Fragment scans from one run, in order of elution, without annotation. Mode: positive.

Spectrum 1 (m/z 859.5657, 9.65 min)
m/z              интенсивность
=================================
146.9808         5
184.0669         5
207.9942         10
226.9461         2
856.4548         3
857.5678         2
859.5695         100

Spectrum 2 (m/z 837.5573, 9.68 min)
m/z              интенсивность
=================================
184.0690         22
207.9916         6
226.9466         20
362.9191         9
430.9007         5
651.5104         9
653.5435         5
655.5492         4
834.5737         4
837.5561         100

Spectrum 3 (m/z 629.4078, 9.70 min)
m/z              интенсивность
=================================
158.9603         8
226.9502         7
571.3621         11
572.3595         6
627.8945         3
629.4063         100

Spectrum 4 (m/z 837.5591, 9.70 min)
m/z              интенсивность
=================================
146.9780         3
184.0689         13
207.9928         4
226.9466         7
362.9167         6
430.9013         5
651.5276         3
775.5086         3
834.4939         3
837.5533         100

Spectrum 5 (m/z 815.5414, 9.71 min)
m/z              интенсивность
=================================
164.0036         2
184.0691         36
185.0723         4
207.9948         7
627.5209         2
786.5228         2
811.5841         2
812.5033         6
813.4988         3
815.5433         100

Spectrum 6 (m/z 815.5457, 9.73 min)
m/z              интенсивность
=================================
184.0698         22
185.0737         2
207.9940         4
563.3589         2
627.5271         2
628.5254         2
679.4368         2
812.5006         4
813.5067         3
815.5423         100

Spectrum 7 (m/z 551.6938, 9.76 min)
m/z              интенсивность
=================================
142.9355         22
551.6929         100

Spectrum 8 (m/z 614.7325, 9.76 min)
m/z              интенсивность
=================================
226.9482         4
557.1614         3
611.4150         7
611.9164         5
612.4188         6
614.7344         100

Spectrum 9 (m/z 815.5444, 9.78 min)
m/z              интенсивность
=================================
184.0698         10
185.0723         1
207.9926         1
389.2435         1
627.5237         1
679.4496         1
812.5004         2
812.5904         1
813.4996         1
815.5443         100

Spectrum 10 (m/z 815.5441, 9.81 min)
m/z              интенсивность
=================================
117.0880         1
184.0697         9
185.0720         2
207.9930         1
226.9443         1
621.3967         1
627.5245         1
812.5012         2
813.5029         1
815.5443         100

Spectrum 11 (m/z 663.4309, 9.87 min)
m/z              интенсивность
=================================
158.9602         7
184.8839         4
226.9471         17
252.8743         8
320.8604         11
663.4308         100

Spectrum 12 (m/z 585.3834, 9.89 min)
m/z              интенсивность
=================================
158.9608         6
184.8816         7
226.9459         15
242.9181         6
243.9283         5
582.3972         3
583.8796         4
585.3835         100

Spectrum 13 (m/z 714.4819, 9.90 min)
m/z              интенсивность
=================================
255.2267         78
283.2574         87
284.2579         16
312.2830         25
340.3124         29
573.4744         61
574.4780         29
577.5086         18
712.4638         19
714.4797         100

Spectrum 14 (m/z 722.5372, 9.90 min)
m/z              интенсивность
=================================
158.9584         3
184.0681         6
226.9461         11
227.9485         3
540.4578         4
578.5104         4
664.4559         7
719.4714         5
719.9781         5
722.5380         100

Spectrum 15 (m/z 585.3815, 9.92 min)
m/z              интенсивность
=================================
107.9648         2
158.9639         5
226.9458         9
242.8444         3
242.9236         3
243.9378         3
583.8679         4
585.3812         100

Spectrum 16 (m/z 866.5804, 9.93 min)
m/z              интенсивность
=================================
226.9455         7
362.9191         3
388.8481         3
866.5770         100

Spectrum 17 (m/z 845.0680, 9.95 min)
m/z              интенсивность
=================================
184.0670         1
226.9462         2
737.4863         1
815.5331         1
819.4866         1
819.8525         1
820.1848         1
820.5272         2
843.5527         2
845.0670         100

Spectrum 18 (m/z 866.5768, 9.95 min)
m/z              интенсивность
=================================
184.0681         2
226.9465         6
388.8439         4
525.3484         3
796.5251         2
866.5786         100

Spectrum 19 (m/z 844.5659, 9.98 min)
m/z              интенсивность
=================================
184.0693         1
186.1219         1
226.9447         2
447.2857         1
505.3300         1
563.3645         1
737.4830         1
819.8543         1
820.1885         1
844.5640         100

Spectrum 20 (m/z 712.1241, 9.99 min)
m/z              интенсивность
=================================
90.9743          7
158.9629         9
164.9154         7
226.9478         14
255.2279         6
265.9543         6
573.4774         34
574.4801         13
575.4786         6
712.1300         100

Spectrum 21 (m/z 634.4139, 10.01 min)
m/z              интенсивность
=================================
90.9752          6
158.9609         18
226.9465         54
227.9466         3
294.9315         3
362.9187         2
632.4875         2
634.4136         100

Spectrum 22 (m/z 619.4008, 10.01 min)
m/z              интенсивность
=================================
351.9505         7
393.9604         15
413.9691         9
415.9652         11
455.9760         14
475.9778         11
477.9771         26
539.9953         65
558.0044         26
619.4037         100

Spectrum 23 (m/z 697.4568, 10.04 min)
m/z              интенсивность
=================================
90.9735          7
158.9608         15
226.9451         37
283.2639         6
311.2882         64
312.2893         13
620.5046         46
621.5101         12
649.0937         6
697.4504         100

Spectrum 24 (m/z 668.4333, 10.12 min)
m/z              интенсивность
=================================
90.9744          14
129.9837         4
158.9606         24
226.9461         40
265.9570         5
283.2520         12
311.2852         15
312.2950         7
352.8246         5
668.4349         100

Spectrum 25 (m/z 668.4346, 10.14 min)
m/z              интенсивность
=================================
90.9751          4
158.9605         11
226.9464         32
265.9568         4
283.2548         8
284.2588         3
311.2884         8
352.8282         4
420.8125         3
668.4359         100

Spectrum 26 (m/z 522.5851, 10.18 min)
m/z              интенсивность
=================================
158.9645         3
184.8858         6
252.8694         6
270.3150         3
519.4217         10
520.4336         10
520.5670         6
522.5853         100

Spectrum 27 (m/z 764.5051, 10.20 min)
m/z              интенсивность
=================================
164.0068         6
184.0684         24
226.9466         10
623.4166         7
623.4893         100
624.4913         47
625.4982         8
760.8263         6
761.1627         14
761.4965         11

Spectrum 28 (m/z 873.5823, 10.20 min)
m/z              интенсивность
=================================
158.9610         2
226.9455         8
362.9249         1
430.9036         2
505.3215         1
621.4047         1
789.4298         2
808.4689         6
809.4758         2
873.5853         100

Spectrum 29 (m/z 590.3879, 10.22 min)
m/z              интенсивность
=================================
90.9753          2
142.9368         1
158.9594         2
184.8872         2
216.9169         1
252.8715         3
320.8542         2
587.5359         6
588.5381         2
590.3871         100

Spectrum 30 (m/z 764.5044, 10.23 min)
m/z              интенсивность
=================================
184.0690         15
226.9445         10
239.2329         5
313.2669         6
623.4885         100
624.4930         51
625.4952         10
760.8249         7
761.1518         11
761.4945         8

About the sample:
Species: Mus musculus
Acquired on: impact
Preparation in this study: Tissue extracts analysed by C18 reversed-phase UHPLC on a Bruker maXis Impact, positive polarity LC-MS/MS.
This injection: method: C18 RP-UHPLC positive maXis Impact; treatment: GBS colonization; material: vagina
Keywords: SEED Grants, Mouse, Metabolomics, Vaginal Microbiome
